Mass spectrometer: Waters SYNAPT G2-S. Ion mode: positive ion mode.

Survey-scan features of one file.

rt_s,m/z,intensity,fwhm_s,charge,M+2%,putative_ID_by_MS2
116,118.065,4.9e4,15,-,-,
116,290.159,2.7e4,20,-,-,
116,107.049,5.5e3,17,-,-,
116,297.144,4.4e3,20,-,-,
116,186.105,3.9e3,15,-,-,
120,217.104,5.4e4,12,-,-,
120,250.093,2.3e4,12,-,-,
120,242.099,1.5e4,16,-,-,
120,302.195,4.3e3,12,-,-,
120,245.099,4.1e3,25,-,-,
120,155.003,3.9e3,25,-,-,
120,202.107,3.6e3,12,-,-,
123,261.129,4.8e4,24,-,-,
123,229.154,3.4e4,16,1,-,
123,116.071,1.9e4,16,1,-,
123,133.076,1.5e4,12,-,-,
123,173.080,1.2e4,16,-,-,
123,157.084,4.1e3,16,-,-,
128,188.070,1.0e5,12,1,-,
128,316.211,6.3e4,17,1,-,
128,146.060,4.3e4,12,-,-,
128,170.060,7.3e3,21,-,-,
128,231.120,4.0e3,21,-,-,
128,421.217,3.7e3,17,-,-,
128,143.073,3.7e3,52,-,-,
128,159.091,3.6e3,54,-,-,
132,305.156,5.1e5,17,-,-,
132,276.157,1.7e4,13,-,-,
132,283.174,1.7e4,21,-,-,
132,263.138,8.5e3,33,1,-,
132,300.197,5.9e3,17,-,-,
132,193.138,4.1e3,13,-,-,
137,349.182,1.0e6,12,-,-,
137,393.208,4.5e5,13,-,-,
137,327.200,7.6e4,12,-,-,
137,371.226,4.4e4,22,-,-,
137,133.086,1.7e4,17,-,-,
137,177.112,1.1e4,17,-,-,
137,183.077,6.0e3,21,-,-,
137,187.096,3.8e3,17,-,-,
137,275.145,3.7e3,21,-,-,
140,144.081,2.6e4,22,-,-,
145,407.187,1.0e4,12,-,-,
149,437.234,1.1e6,12,-,-,
149,415.252,1.1e5,12,1,-,
149,179.064,8.0e4,20,-,-,
149,215.125,7.7e3,17,-,-,
149,234.148,7.3e3,29,-,-,
149,416.225,3.9e3,17,-,-,
149,221.138,3.6e3,33,-,-,
152,302.195,1.8e4,12,-,-,
152,118.065,3.8e3,29,-,-,
157,481.259,9.8e5,12,1,-,
157,459.277,9.4e4,12,1,-,
157,497.232,3.9e4,12,-,-,
157,428.186,1.2e4,12,-,-,
161,365.230,1.2e4,17,-,-,
161,379.209,6.3e3,12,-,-,
161,342.237,3.5e3,17,-,-,
166,525.285,2.3e5,17,1,4,
166,503.303,2.6e4,17,-,-,
169,225.109,8.8e3,13,-,-,
174,344.205,5.9e3,12,-,-,
174,329.210,3.9e3,15,-,-,
177,569.311,2.1e5,12,1,-,
177,296.150,2.7e4,25,-,-,
177,547.329,2.5e4,12,-,-,
177,196.094,1.5e4,17,-,-,
177,293.142,4.6e3,25,-,-,
181,316.211,3.8e4,12,-,-,
186,260.185,6.9e4,17,-,-,
186,130.065,4.1e3,17,-,-,
194,613.337,1.3e5,12,-,-,
194,318.164,1.0e5,12,-,-,
198,120.081,1.5e4,20,-,-,
206,363.215,2.2e4,25,-,-,
209,340.177,1.4e5,12,-,-,
209,657.363,8.5e4,12,1,-,
209,239.088,6.6e3,15,-,-,
209,525.285,6.0e3,20,-,-,
209,337.167,4.3e3,20,-,-,
209,481.259,3.9e3,12,-,-,
214,273.166,6.3e3,17,-,-,
226,165.048,2.0e4,13,-,-,
231,362.189,1.5e5,12,2,-,
231,701.387,5.1e4,12,-,-,
231,569.310,5.3e3,12,-,-,
231,525.284,5.1e3,12,1,-,
231,481.258,3.5e3,12,-,-,
231,133.086,3.3e3,15,-,-,
234,167.917,3.1e3,244,-,-,
251,113.964,1.1e4,302,-,-,
254,384.202,8.4e4,13,2,-,
254,241.067,3.3e4,13,-,-,
254,373.211,8.8e3,13,-,-,
254,392.187,6.1e3,13,-,-,
254,185.114,5.7e3,17,-,-,
259,347.183,1.0e4,12,-,-,
263,179.063,8.9e3,17,-,-,
283,406.215,5.7e4,16,2,-,
283,789.440,7.8e3,16,-,-,
299,208.943,3.8e3,244,-,-,
302,195.099,5.6e3,13,-,-,
311,229.140,1.5e4,13,-,-,
315,195.912,8.9e3,239,-,-,
315,161.096,4.4e3,15,-,-,
319,417.237,1.3e4,16,-,-,
319,203.063,3.7e3,28,-,-,
319,218.927,3.2e3,224,-,-,
322,428.228,7.9e4,16,2,-,
322,833.466,7.3e3,16,-,-,
327,137.987,1.0e4,253,1,-,
327,268.910,7.5e3,224,-,-,
335,190.933,8.3e3,253,-,-,
335,245.894,3.5e3,215,-,-,
335,755.363,3.1e3,16,-,-,
344,233.078,5.0e3,15,-,-,
351,657.362,3.8e3,12,-,-,
351,133.086,3.3e3,41,-,-,
359,524.262,5.3e3,12,-,-,
359,273.166,3.5e3,25,-,-,
364,847.447,1.1e4,21,-,-,
364,462.265,9.1e3,17,-,-,
368,460.375,5.5e3,33,-,-,
373,180.101,3.2e3,25,-,-,
380,554.272,9.7e3,16,-,-,
380,570.238,4.4e3,17,-,-,
380,576.253,3.8e3,21,-,-,
389,477.227,3.4e3,25,-,-,
394,516.295,6.7e4,14,-,-,
394,687.330,5.6e3,18,-,-,
394,780.548,4.4e3,34,1,-,
397,480.275,1.7e6,18,1,7,
397,462.264,7.0e5,18,1,-,
397,538.277,3.6e5,21,1,-,
397,498.285,2.7e5,14,1,8,
397,337.251,9.3e4,18,-,-,
397,554.243,6.7e4,18,1,-,
397,355.261,6.2e4,21,1,-,
397,806.564,4.4e4,21,1,-,PC 38:6; C46H80NO8P [M+H]+
397,520.266,4.2e4,18,1,-,
397,560.259,3.7e4,21,1,-,
397,450.264,3.0e4,13,1,-,
397,502.256,2.8e4,18,-,-,
397,569.206,2.5e4,18,-,-,
397,126.022,2.4e4,18,-,-,
397,319.241,2.4e4,18,-,-,
397,572.214,2.1e4,21,-,-,
397,250.609,1.3e4,25,-,-,
397,832.580,6.8e3,25,1,-,
397,551.196,6.1e3,18,-,-,
397,223.147,4.8e3,21,-,-,
397,152.062,4.8e3,21,-,-,
397,494.254,4.5e3,21,-,-,
397,269.189,4.3e3,25,-,-,
397,161.132,4.2e3,18,-,-,
397,516.240,4.1e3,16,-,-,
397,241.158,3.6e3,16,-,-,
397,476.244,3.3e3,21,-,-,
402,574.212,9.0e3,21,-,-,
402,820.865,3.9e3,16,-,-,
406,496.269,7.4e5,18,1,-,C26H42NO6S+
406,536.261,3.5e5,18,1,-,C26H43NO7S [M+Na]+
406,478.259,2.4e5,18,1,-,
406,514.279,2.0e5,12,1,-,
406,460.249,1.2e5,18,1,-,
406,558.243,6.6e4,16,1,-,
406,552.227,6.3e4,16,1,-,
406,335.235,5.5e4,18,1,-,
406,353.245,3.4e4,21,1,-,
406,281.189,1.8e4,30,-,-,
406,317.224,1.6e4,12,-,-,
406,568.197,1.5e4,21,-,-,
406,567.192,1.2e4,21,-,-,
406,611.224,8.3e3,12,-,-,
406,165.069,7.8e3,21,-,-,
406,550.186,7.5e3,12,-,-,
406,267.612,7.2e3,12,-,-,
406,209.131,7.1e3,21,-,-,
406,534.216,6.5e3,16,-,-,
406,571.202,5.7e3,21,-,-,
406,307.241,4.9e3,18,-,-,
406,178.077,4.1e3,16,-,-,
406,267.173,4.1e3,42,-,-,
406,515.242,3.4e3,12,-,-,
410,671.335,1.4e4,21,1,-,
410,473.321,1.1e4,21,-,-,
410,285.202,1.0e4,25,-,-,
415,345.204,8.8e4,17,-,-,
415,518.251,3.6e4,21,1,-,
415,315.176,2.5e4,17,-,-,
415,407.201,9.3e3,21,-,-,
415,513.314,6.7e3,14,-,-,
415,453.297,5.5e3,56,1,-,
415,503.296,5.3e3,21,-,-,
415,828.545,3.9e3,51,-,-,
419,373.254,3.4e4,12,1,-,
419,467.312,1.9e4,12,-,-,
419,329.228,1.6e4,22,1,47,
419,447.269,6.4e3,30,-,-,
424,417.280,3.8e4,25,-,-,
424,522.281,2.3e4,35,1,8,
424,544.263,1.2e4,22,1,-,
424,538.246,9.5e3,30,-,-,
424,485.323,9.2e3,12,-,-,
424,487.300,6.4e3,56,1,-,
424,556.220,4.6e3,34,-,-,
424,421.311,4.2e3,30,-,-,
424,213.146,4.0e3,25,-,-,
427,387.251,1.8e4,30,-,-,
427,506.335,9.3e3,21,1,-,
427,343.261,8.1e3,21,-,-,
427,369.240,7.8e3,21,-,-,
427,313.215,6.8e3,42,-,-,
427,486.259,6.2e3,39,-,-,
427,255.209,4.7e3,25,-,-,
427,351.230,4.5e3,25,-,-,
427,201.163,3.8e3,47,-,-,
427,477.279,3.1e3,30,-,-,
427,425.302,3.1e3,116,-,-,
432,355.261,3.8e5,16,1,-,
432,373.271,1.5e5,21,1,-,
432,337.251,1.3e5,34,1,5,
432,560.259,5.7e4,34,1,9,
432,461.305,4.0e4,26,1,30,
432,261.109,3.5e4,16,1,-,
432,489.317,2.6e4,16,1,-,
432,221.114,2.4e4,16,-,-,
432,484.246,1.7e4,34,-,-,
432,549.357,1.6e4,30,1,-,
432,517.298,1.3e4,34,-,-,
432,391.207,1.3e4,21,-,-,
432,159.116,1.2e4,26,-,-,
432,511.300,1.2e4,16,1,-,
432,551.196,1.0e4,34,-,-,
432,213.163,7.1e3,39,-,-,
432,173.132,5.8e3,42,-,-,
432,576.232,5.8e3,39,-,-,
432,115.054,5.7e3,44,-,-,
432,161.132,4.8e3,26,-,-,
432,129.069,4.7e3,44,-,-,
432,227.179,4.6e3,39,-,-,
432,147.116,4.5e3,47,-,-,
432,483.293,3.9e3,21,-,-,
432,133.101,3.3e3,47,-,-,
432,175.148,3.1e3,68,-,-,
436,353.246,2.7e5,18,1,-,C24H33O2+
436,429.259,1.4e5,26,-,-,
436,371.256,9.8e4,18,1,-,
436,431.274,9.7e4,21,-,-,
436,389.266,7.6e4,21,-,-,
436,335.235,7.1e4,18,-,-,
436,227.142,1.5e4,34,1,-,
436,128.062,1.3e4,34,-,-,
436,141.070,1.3e4,34,-,-,
436,165.069,1.2e4,34,-,-,
436,235.147,1.2e4,18,-,-,
436,183.116,1.0e4,34,1,-,
436,199.148,9.7e3,39,1,-,
436,179.085,9.4e3,34,-,-,
436,169.101,9.4e3,34,-,-,
436,152.062,9.0e3,34,-,-,
436,157.101,8.7e3,39,-,-,
436,375.212,8.5e3,30,1,-,
436,155.085,8.4e3,34,-,-,
436,145.101,8.3e3,39,-,-,
436,185.132,7.9e3,39,-,-,
436,153.069,7.7e3,34,-,-,
436,225.163,7.5e3,34,-,-,
436,142.077,7.0e3,34,-,-,
436,197.132,6.8e3,34,-,-,
436,211.147,6.4e3,39,-,-,
436,178.077,6.2e3,30,-,-,
436,341.246,6.2e3,39,-,-,
436,143.085,5.9e3,34,-,-,
436,171.116,5.8e3,39,-,-,
436,223.147,5.6e3,34,-,-,
436,195.116,5.3e3,34,-,-,
436,193.101,5.1e3,39,-,-,
436,181.101,4.9e3,34,-,-,
436,194.108,4.8e3,30,-,-,
436,285.184,4.5e3,42,-,-,
436,167.085,4.5e3,34,-,-,
436,237.163,4.3e3,39,-,-,
436,168.081,4.2e3,34,-,-,
436,131.085,4.0e3,74,-,-,
436,533.186,4.0e3,26,-,-,
436,241.158,4.0e3,34,-,-,
436,516.181,3.5e3,26,-,-,
436,249.163,3.1e3,21,-,-,
440,181.122,2.6e4,26,-,-,
440,552.201,7.2e3,34,-,-,
440,263.163,4.9e3,21,-,-,
440,467.277,4.0e3,42,-,-,
440,187.148,3.6e3,56,-,-,
440,135.117,3.5e3,44,-,-,
445,462.264,1.7e6,34,1,14,
445,480.275,5.6e5,34,1,8,
445,538.277,2.4e5,34,1,8,
445,498.285,1.9e5,34,1,10,
445,554.244,6.4e4,34,1,13,
445,319.240,4.4e4,34,-,-,
445,520.267,4.1e4,39,1,-,
445,516.295,4.0e4,34,-,-,
445,209.132,2.9e4,34,1,-,
445,413.264,2.0e4,34,1,-,
445,280.109,2.0e4,30,2,-,
445,502.256,1.9e4,34,1,-,
445,250.609,1.8e4,34,2,-,
445,570.214,1.4e4,30,1,-,
445,457.328,1.2e4,18,-,-,
445,259.596,1.1e4,34,2,-,
445,439.318,1.1e4,18,1,-,
445,281.108,1.0e4,30,2,-,
445,795.919,9.9e3,18,2,-,
445,483.276,9.3e3,34,1,-,
445,554.204,8.7e3,39,1,47,
445,279.109,7.5e3,30,2,-,
445,533.321,7.2e3,34,1,-,
445,536.194,6.5e3,35,-,-,
445,536.233,6.5e3,42,1,-,
445,260.594,6.0e3,30,-,-,
445,485.249,5.8e3,39,-,-,
445,481.237,5.6e3,26,2,-,
445,803.901,5.3e3,26,2,-,
445,784.927,5.3e3,18,2,-,
445,806.911,5.3e3,26,2,-,
445,293.225,5.2e3,30,-,-,
445,352.156,4.7e3,30,-,-,
445,258.595,4.6e3,30,-,-,
445,518.222,4.4e3,30,1,-,
445,354.171,4.3e3,30,-,-,
445,253.194,4.3e3,60,-,-,
445,421.306,4.2e3,43,-,-,
445,208.063,4.1e3,34,-,-,
445,792.911,4.0e3,26,-,-,
445,420.218,3.9e3,26,-,-,
445,229.158,3.8e3,39,-,-,
445,814.892,3.8e3,39,2,-,
445,500.211,3.7e3,26,-,-,
445,368.187,3.7e3,26,-,-,
445,800.395,3.4e3,21,2,-,
445,811.886,3.3e3,26,2,-,
445,366.171,3.1e3,26,-,-,
449,572.214,3.5e4,34,1,46,
449,471.307,6.5e3,68,1,-,
449,279.092,4.0e3,34,-,-,
449,419.290,3.5e3,63,-,-,
454,473.322,1.0e4,34,1,-,
454,277.140,8.8e3,12,-,-,
454,427.319,6.6e3,17,-,-,
454,185.096,4.9e3,12,-,-,
454,233.153,4.1e3,26,-,-,
457,355.261,6.3e5,17,1,-,
457,279.156,2.3e5,17,-,-,
457,431.274,2.0e5,17,-,-,
457,373.272,1.5e5,14,1,-,
457,405.186,1.9e4,21,-,-,
457,834.601,1.7e4,17,-,-,
457,469.291,1.4e4,21,-,-,
457,379.244,8.8e3,16,-,-,
457,245.153,8.2e3,17,-,-,
457,413.304,7.1e3,33,-,-,
457,433.329,6.5e3,21,-,-,
457,247.168,3.8e3,56,-,-,
457,509.283,3.2e3,30,-,-,
462,415.319,9.3e3,21,1,-,
462,475.336,8.4e3,25,-,-,
462,495.304,6.9e3,35,1,-,
462,381.313,6.7e3,12,-,-,
462,173.079,6.5e3,16,-,-,
462,542.248,6.3e3,35,-,-,
462,399.322,5.4e3,12,-,-,
466,501.317,6.9e4,17,1,7,C30H45O6+
466,523.300,2.3e4,17,1,9,
466,397.309,8.4e3,17,-,-,
466,669.319,6.7e3,39,-,-,
466,504.270,4.9e3,17,1,-,
470,463.302,2.1e4,12,-,-,
470,441.335,7.0e3,21,-,-,
470,655.340,6.6e3,12,-,-,
470,485.286,6.3e3,33,-,-,
470,271.204,4.6e3,16,-,-,
470,427.282,3.1e3,25,-,-,
475,445.292,7.7e4,17,-,-,
475,483.307,2.7e4,26,1,-,
475,389.191,1.3e4,21,1,-,
475,269.225,1.1e4,17,-,-,
475,411.287,5.4e3,26,-,-,
475,423.324,3.9e3,26,-,-,
475,429.296,3.4e3,21,-,-,
478,455.313,1.8e4,47,1,-,
478,139.988,1.5e4,90,-,-,
478,437.302,1.3e4,43,-,-,
478,141.983,5.4e3,90,-,-,
478,359.218,4.3e3,17,-,-,
478,293.208,3.3e3,26,-,-,
483,401.339,2.4e4,17,-,-,
483,405.186,4.9e3,21,-,-,
483,361.161,4.4e3,22,-,-,
